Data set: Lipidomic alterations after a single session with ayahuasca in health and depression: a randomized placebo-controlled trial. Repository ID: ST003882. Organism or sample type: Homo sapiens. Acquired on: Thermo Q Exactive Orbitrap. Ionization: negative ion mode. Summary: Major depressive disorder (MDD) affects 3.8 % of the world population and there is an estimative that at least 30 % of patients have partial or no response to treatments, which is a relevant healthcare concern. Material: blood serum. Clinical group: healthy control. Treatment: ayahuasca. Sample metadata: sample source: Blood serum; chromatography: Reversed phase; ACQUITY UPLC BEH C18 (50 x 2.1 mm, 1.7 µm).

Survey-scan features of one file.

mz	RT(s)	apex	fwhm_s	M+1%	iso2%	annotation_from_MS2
574.9939	115	4.6e5	4	-	-
418.9672	116	1.0e6	7	15	-
522.9523	116	8.0e5	6	18	-
500.9162	116	5.2e5	7	-	-
381.0093	116	7.5e5	7	-	-
396.9308	117	7.5e5	13	19	10
146.9660	120	2.0e7	208	-	-
119.9470	120	1.1e6	41	-	-
167.9317	122	2.8e6	16	-	-
277.2174	126	4.6e5	7	17	-
227.2017	132	2.3e6	7	14	-	C14H27O2-
142.0202	133	1.9e6	4	-	-
374.8946	134	6.7e5	82	-	-
156.9908	137	5.7e6	8	4	7
143.1077	139	1.3e6	18	-	-	C8H15O2-
142.0202	140	1.8e6	19	-	-
253.2174	150	2.0e6	7	16	-
142.0202	154	1.7e6	10	-	-
127.0013	161	1.2e6	25	-	-
303.2331	162	7.4e5	7	22	-
143.1077	163	1.2e6	4	-	-
143.1077	167	1.2e6	4	-	-	C8H15O2-
370.8688	168	8.2e5	143	-	-
292.9460	168	5.3e5	157	-	-
292.8917	171	1.8e6	157	-	-
142.0202	174	1.8e6	13	-	-
142.0202	177	1.7e6	78	-	-
119.9470	177	8.7e5	20	-	-
279.2331	180	6.3e6	7	17	2
232.9246	182	5.3e6	185	-	-
310.9022	182	1.8e6	167	-	-
233.9242	182	8.1e5	164	-	-
234.9215	182	5.3e5	169	-	-
209.9691	184	4.7e5	205	-	-
119.9470	185	9.4e5	69	-	-
361.1874	189	4.2e6	7	20	6
301.1661	189	4.1e6	6	13	6
355.9779	189	4.7e5	148	-	-
364.8892	194	5.7e5	171	-	-
313.9311	200	2.5e6	174	-	-
300.0096	202	5.6e5	48	-	-
270.9262	203	5.7e5	59	-	-
216.9921	203	5.3e5	59	-	-
343.0371	203	4.5e5	12	-	-
201.0256	203	2.6e7	24	10	14
155.0018	203	8.1e6	383	-	-	C3H7O5S-
218.0063	203	4.8e6	61	-	-
236.9923	203	4.1e6	19	-	-
254.9487	203	2.2e6	25	-	-
187.0099	203	1.1e6	20	13	14
238.9896	203	6.3e5	19	-	-
237.9925	203	5.9e5	19	14	-
352.9291	203	5.5e5	85	-	-
283.0287	204	2.4e6	22	15	15
286.9121	204	2.2e6	186	-	-
220.9959	204	1.6e6	51	8	-
192.9586	204	6.4e5	60	-	-
202.9875	205	3.3e6	68	6	-
374.9922	205	2.9e6	27	-	-
359.0148	205	2.2e6	18	22	13
218.9992	205	5.0e5	43	-	-
217.0140	205	4.8e5	67	-	-
456.9955	205	8.5e5	39	14	-
235.9536	206	1.3e6	202	-	-
208.9347	208	2.0e6	360	-	-
210.9318	208	8.3e5	341	-	-
219.0070	209	7.8e5	47	-	-
391.9083	224	9.2e5	145	-	-
288.9091	226	9.0e5	186	-	-
361.2597	228	5.8e5	6	25	-	C19H37O6-
255.2330	239	1.6e7	9	17	1
337.2362	239	5.7e5	7	23	-
351.2209	241	5.6e5	7	20	-
281.2487	266	1.8e7	6	19	2
377.2365	266	7.3e5	6	19	-
363.2518	266	6.5e5	6	23	-
167.9317	274	3.3e6	190	-	-
142.0202	292	1.6e6	41	-	-
127.0013	293	1.3e6	112	-	-
143.1077	297	1.4e6	49	-	-	C8H15O2-
269.2488	297	7.2e5	10	18	-
119.9470	298	9.3e5	89	-	-
142.0202	300	1.6e6	7	-	-
169.9288	309	1.0e6	207	-	-
375.1849	310	6.7e5	7	22	-
389.2911	313	3.8e6	6	23	-
695.3122	313	2.7e6	5	42	11
127.0013	313	1.3e6	138	4	-
389.2911	326	7.9e7	6	23	3
365.2464	326	8.0e6	5	19	29
441.2631	326	6.0e6	6	31	40
375.2754	326	1.9e6	5	20	-
112.9857	326	1.2e6	22	-	-
353.0138	326	6.9e5	5	16	52
540.3215	326	5.2e5	5	27	-
380.0328	326	4.9e5	7	-	-
519.2790	327	8.6e5	5	33	7
578.3464	335	1.4e6	9	31	9
391.9083	336	4.9e5	149	-	-
143.1077	347	1.4e6	64	-	-	C8H15O2-
283.2643	352	1.7e7	8	18	2
379.2523	352	5.5e5	8	27	-
365.2673	352	5.5e5	7	19	-
169.9288	377	9.7e5	119	-	-
554.3465	382	4.5e5	10	29	-
143.1077	411	1.5e6	16	-	-	C8H15O2-
554.3466	421	3.3e6	10	33	6
167.9318	425	3.2e6	118	-	-
417.3224	425	2.2e6	7	27	-	C23H45O6-
580.3622	435	8.5e5	10	31	-
417.3224	448	4.6e7	7	26	4
403.3067	448	1.3e6	6	25	-
393.2780	449	4.6e6	7	23	31
112.9857	449	9.8e5	77	-	-
519.2792	449	7.1e5	7	37	-
142.0202	450	1.7e6	159	-	-
119.9470	450	1.0e6	165	-	-
143.1077	452	1.5e6	19	-	-	C8H15O2-
546.2592	481	1.9e6	52	40	15
279.9180	483	4.5e5	7	-	-
683.5944	487	8.7e5	49	-	-
137.0275	492	4.7e5	20	-	-
844.6081	494	9.2e5	55	-	-	PC 36:2, C44H84NO8P [M+CH3COO]-
519.2401	495	1.3e6	78	-	-
845.6116	497	4.8e5	44	-	-
468.2819	498	3.7e7	83	27	6
124.9914	498	1.6e6	43	-	-
489.2475	498	1.6e6	81	31	-
437.2767	498	5.3e5	43	-	-
521.2374	500	5.6e5	57	-	-
279.2330	500	5.5e5	49	29	-
220.1788	503	7.6e5	87	-	-
146.9660	506	7.4e6	22	-	-
443.2473	507	2.8e6	6	31	14
479.2247	507	5.8e5	6	43	47
112.9857	508	1.8e6	35	-	-
506.2433	508	5.0e5	7	42	-
491.2438	509	6.7e5	80	-	-
465.0397	511	4.5e5	31	36	-
406.2892	512	1.8e6	67	-	-
112.9856	514	1.9e6	7	-	-
337.2362	514	4.7e5	17	-	-
459.3281	516	4.9e5	23	-	-
445.3535	519	1.6e6	5	27	-
441.2633	523	2.4e7	72	-	-
452.2951	523	4.1e6	68	-	-
468.3082	523	4.1e6	66	-	-
519.2792	523	3.2e6	77	33	8
593.2772	523	2.0e6	87	-	-
661.5260	523	7.9e5	54	-	-
639.2643	524	5.0e5	9	62	54
618.2991	524	3.6e6	91	47	20
396.3481	524	1.4e6	6	33	-
372.3039	524	7.3e5	5	35	35
389.3095	525	8.8e6	65	24	-
442.2657	525	6.5e6	72	-	-
591.2800	525	4.0e6	71	47	-
124.9914	525	2.0e6	75	-	-
465.3423	525	1.6e6	68	34	-
465.3349	525	1.1e6	15	-	-
601.3089	525	8.6e5	97	-	-
594.2788	525	8.1e5	65	44	-
539.3253	525	7.6e5	49	-	-
451.2922	526	1.5e7	69	-	-
443.2599	526	8.7e6	73	-	-
405.2862	526	6.7e6	68	-	-
479.3226	526	9.9e5	86	-	-
445.2577	526	5.2e5	51	-	-
885.5505	527	1.8e6	6	48	-
543.2850	530	2.3e6	64	-	-
494.3416	530	1.5e6	98	-	-
465.2802	530	1.3e6	62	-	-
543.2297	530	6.9e5	52	-	-
365.2664	530	5.8e5	59	-	-
407.2825	532	5.2e5	40	-	-
483.2638	533	7.2e5	66	-	-
690.5607	534	6.9e5	37	-	-
141.0203	534	6.5e5	3	-	-
603.2513	534	6.4e5	49	-	-
453.2894	536	1.2e6	63	-	-
465.3076	538	2.5e8	69	34	7
669.2961	538	1.3e6	37	-	-
689.5582	538	1.3e6	45	-	-
544.2867	538	9.5e5	60	-	-
585.3314	538	5.2e5	57	-	-
509.3594	538	4.6e5	20	-	-
547.3133	539	8.2e5	40	-	-
466.2752	540	5.4e5	66	-	-
507.4780	540	5.0e5	17	-	-
466.2820	540	4.7e5	57	-	-
469.3114	542	5.9e5	52	-	-
564.3441	543	2.4e6	5	34	8
465.2730	543	1.5e6	66	-	-
465.3519	543	7.1e5	63	30	-
444.2629	544	2.4e6	74	-	-
617.3233	545	1.9e6	94	33	-
465.3351	545	1.1e6	9	-	-
670.2978	545	5.1e5	52	-	-
615.3243	548	9.8e6	97	-	-
555.3031	548	2.2e6	95	-	-
465.5732	548	4.9e5	10	-	-
493.3387	551	4.4e6	114	-	-
556.3045	551	9.3e5	90	-	-
509.3595	553	4.5e5	12	-	-
616.3262	556	4.4e6	100	-	-
279.9181	561	6.0e5	3	-	-
496.3129	562	7.5e5	110	-	-
146.9660	579	7.2e6	79	-	-
167.9317	579	8.3e5	78	-	-
667.6001	599	2.7e6	14	46	12
582.3778	599	1.2e6	13	31	-	LPC 18:0, C26H54NO7P [M+CH3COO]-
670.5746	599	1.1e6	9	42	14
643.5551	599	7.8e5	8	41	32
279.9181	601	5.2e5	6	-	-
585.3299	607	4.8e5	8	52	-
137.0275	608	5.0e5	8	-	-
510.3291	609	1.7e6	59	-	-
507.3544	609	1.7e7	22	34	-
317.0370	609	1.5e6	136	-	-
483.3100	609	1.3e6	26	42	48
511.3310	611	5.7e5	44	-	-
137.0275	611	4.8e5	6	-	-
377.0583	611	8.0e5	54	-	-
509.3542	612	1.0e6	19	-	-
367.3583	616	6.2e5	14	35	-
187.0099	619	6.9e5	49	-	-
174.9548	622	5.8e5	39	-	-
490.8735	622	5.3e5	34	-	-
743.2955	622	4.6e5	19	-	-
997.8299	623	9.8e5	6	55	-
434.8615	623	7.8e5	34	-	-
288.9093	623	5.3e5	49	-	-
965.8511	624	1.1e6	7	70	26
390.9141	624	5.4e5	41	-	-
172.9579	625	7.5e6	51	-	-
154.9474	625	4.3e6	53	-	-
941.8061	625	8.1e5	5	58	37
330.8928	626	6.7e5	41	-	-
370.8690	626	5.8e5	36	-	-
202.9876	627	4.2e6	65	-	-
232.9791	627	8.2e5	49	-	-
675.2917	627	7.3e5	32	-	-
801.2647	627	5.3e5	16	67	102
768.3159	627	4.9e5	11	61	-
766.2886	627	4.5e5	14	-	-
232.9247	628	5.6e6	48	-	-
524.3337	628	3.1e6	30	-	-
310.9023	628	1.9e6	40	-	-
254.9488	628	1.6e6	49	-	-
292.9461	628	7.0e5	33	-	-
741.2990	628	7.0e5	16	67	-
543.2302	628	5.6e5	23	-	-
412.9506	628	4.5e5	39	-	-
451.2921	629	7.0e6	43	-	-
236.9924	629	2.5e6	59	-	-
374.8947	629	1.4e6	44	30	-
233.9243	629	9.1e5	41	-	-
591.5725	629	8.5e5	12	-	-
173.9575	629	7.9e5	44	-	-
453.2900	629	6.3e5	17	-	-
465.3425	629	5.4e5	5	-	-
155.9470	629	4.9e5	41	-	-
238.9896	629	4.6e5	53	-	-
127.0013	629	2.9e6	49	-	-
292.8917	629	2.0e6	43	-	-
657.3716	629	1.9e6	21	57	25
390.3127	629	1.3e6	89	-	-
478.3278	629	1.2e6	29	-	-
286.9122	629	1.2e6	46	-	-
660.3466	629	8.0e5	13	42	-
633.3273	629	7.8e5	9	44	55
615.2709	629	7.5e5	28	-	-
765.2874	629	6.3e5	11	-	-
141.0227	629	5.1e5	87	-	-
293.8914	629	5.0e5	39	-	-
255.9491	629	4.5e5	21	-	-
537.3472	630	1.0e8	31	41	13
540.3217	630	1.5e7	34	37	12
513.3026	630	9.7e6	24	-	-
208.9347	630	2.0e6	47	-	-
516.3018	630	1.6e6	19	29	-
592.3207	630	1.1e6	21	35	-
520.2820	630	8.4e5	46	-	-
406.2891	630	6.9e5	45	-	-
474.8540	630	4.6e5	41	-	-
523.3314	631	8.2e6	30	-	-
452.2950	631	2.0e6	41	-	-
392.9054	631	5.9e5	22	-	-
603.2517	631	4.6e5	34	-	-
525.3303	632	9.3e5	30	-	-
412.8957	632	8.6e5	36	-	-
597.3499	632	7.3e5	18	53	-
375.9960	632	5.5e5	46	-	-
360.9769	632	5.1e5	33	-	-
443.2598	632	5.5e6	49	-	-
515.2994	632	3.8e6	24	-	-
477.3257	632	3.2e6	32	-	-
591.3185	632	2.4e6	24	-	-
396.9310	632	1.1e6	52	-	-
217.0392	632	1.0e6	78	-	-
210.9318	632	8.0e5	41	-	-
381.3740	632	6.8e5	14	-	-
494.8996	632	5.4e5	16	-	-
237.9929	632	4.6e5	43	-	-
141.0113	632	4.5e5	16	-	-
514.3047	633	3.5e6	24	-	-
543.3206	633	6.7e5	18	-	-
561.2875	633	6.4e5	20	-	-
234.9216	633	5.9e5	45	-	-
336.9645	633	5.3e5	50	-	-
311.9018	633	5.2e5	33	-	-
749.3310	633	5.1e5	21	-	-
520.2423	633	4.8e5	28	-	-
470.2798	634	9.6e5	40	-	-
441.2633	634	1.5e7	50	-	-
284.9907	634	1.2e6	51	-	-
521.2377	634	4.8e5	32	-	-
544.2868	634	4.7e5	41	-	-
519.2405	635	1.2e6	34	-	-
270.9262	635	8.2e5	52	-	-
594.2794	635	5.4e5	21	-	-
418.9134	636	6.0e5	36	-	-
543.2850	636	1.4e6	39	-	-
228.0405	636	6.2e5	44	-	-
565.3784	637	2.4e6	26	-	-
336.9099	637	6.4e5	43	-	-
568.3535	637	4.5e5	27	-	-
496.3135	637	4.5e5	10	-	-
314.9280	638	2.2e6	44	-	-
366.9936	638	7.7e5	51	-	-
442.2658	639	3.8e6	51	-	-
254.9612	639	1.6e6	51	-	-
274.9719	639	1.4e6	49	-	-
605.4800	639	2.7e6	5	34	-
519.2793	639	2.1e6	54	-	-
664.3217	639	1.6e6	20	-	-
691.3394	639	1.6e6	24	64	26
690.3657	639	9.1e5	18	-	-
451.4524	639	6.3e5	11	-	-
509.3591	639	5.6e5	6	-	-
352.9487	639	5.4e5	41	-	-
818.5923	639	5.0e5	31	-	-
352.9293	640	2.2e6	55	-	-
444.2626	640	1.5e6	49	-	-
741.3357	640	1.2e6	19	53	37
400.9987	640	7.6e5	53	28	-
250.9817	640	6.9e5	50	-	-
687.3642	641	9.7e6	21	56	30
223.0201	641	3.7e6	104	-	-
627.3426	641	3.0e6	19	53	30
665.3176	641	1.8e6	21	63	24
300.0096	641	1.3e6	109	-	-
465.4677	641	5.7e5	13	-	-
674.3499	641	5.4e5	23	-	-
690.3384	641	3.9e6	21	-	-
663.3199	641	3.4e6	19	-	-
747.3313	641	1.4e6	21	66	-
723.2864	641	8.8e5	14	58	52
673.3487	641	7.4e5	31	-	-
476.9849	641	4.9e5	36	-	-
566.3807	642	9.6e5	26	34	-
516.9356	642	4.7e5	45	-	-
633.6194	643	9.9e5	12	45	-
215.0051	644	2.4e6	62	-	-
395.3895	644	8.6e5	9	34	-
509.3525	644	4.7e5	14	-	-
142.0202	644	2.8e6	114	-	-
414.8870	644	9.1e5	43	-	-
547.3129	644	6.1e5	49	-	-
611.3657	645	4.9e5	21	-	-
353.0137	646	9.3e5	67	-	-
196.9944	646	4.6e5	39	-	-
141.0112	646	4.5e5	18	-	-
381.0094	646	5.1e6	116	13	-
216.9944	646	5.6e5	85	-	-
356.9752	646	5.6e5	17	-	-
299.0063	647	1.3e7	127	-	-
279.9182	647	8.0e5	6	-	-
837.3267	647	6.8e5	19	58	-
873.3036	647	4.6e5	16	70	-
299.0809	648	2.0e6	122	-	-
434.9322	648	9.7e5	47	-	-
218.9993	648	6.2e5	89	-	-
456.9957	649	1.9e6	94	-	-
239.0597	649	7.2e5	76	-	-
374.9923	649	3.9e6	99	-	-
538.9988	649	7.9e5	71	-	-
409.4052	650	5.2e5	18	-	-
318.9956	651	6.9e5	46	-	-
217.0140	651	5.6e5	96	-	-
219.0070	652	9.8e5	86	-	-
623.5734	652	4.5e5	4	40	-
493.4994	653	7.8e5	10	36	-
679.5521	653	5.2e5	6	-	-
675.6664	654	9.9e5	11	61	-
124.9914	654	5.1e6	28	-	-
463.0127	654	1.8e6	112	-	-
279.9181	654	1.0e6	4	-	-
137.0276	654	8.6e5	133	-	-
305.0234	655	2.7e6	107	-	-
